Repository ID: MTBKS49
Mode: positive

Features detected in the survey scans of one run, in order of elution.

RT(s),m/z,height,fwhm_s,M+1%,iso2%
772,575.391,4.5e1,16,-,-
772,617.418,3.9e1,3,-,-
772,517.362,3.7e1,8,-,-
772,757.460,6.0e1,29,64,-
772,483.257,5.3e1,13,-,-
772,817.478,4.4e1,15,51,-
773,245.878,4.8e1,6,-,-
773,757.452,5.3e1,6,-,-
773,732.408,4.7e1,9,-,-
773,617.432,4.4e1,4,-,-
773,807.486,3.9e1,9,-,-
774,633.418,4.5e1,11,-,-
774,909.416,4.5e1,10,-,-
774,383.666,3.9e1,13,-,-
774,647.414,3.9e1,3,-,-
774,600.428,3.5e1,11,-,-
775,243.884,1.1e2,40,16,-
775,899.396,4.0e1,9,-,-
775,575.400,3.7e1,14,-,-
775,434.199,5.7e1,22,37,-
775,831.469,5.6e1,12,-,-
775,803.490,5.4e1,4,-,-
775,430.201,5.2e1,4,-,-
775,623.423,5.0e1,5,-,-
775,621.273,4.5e1,11,-,-
776,830.481,1.2e2,23,-,-
776,511.301,8.4e1,7,-,-
776,642.445,7.9e1,24,-,-
776,186.982,6.1e1,46,-,-
776,461.321,6.0e1,11,-,-
776,863.428,4.7e1,9,-,-
776,634.436,3.9e1,12,-,-
776,149.932,9.0e1,84,-,-
776,384.164,4.5e1,3,-,-
776,740.458,3.8e1,6,-,-
776,638.274,3.4e1,6,-,-
777,182.962,1.2e2,207,-,-
777,615.412,9.0e1,13,-,-
777,825.510,8.9e1,11,-,-
777,408.264,5.7e1,5,-,-
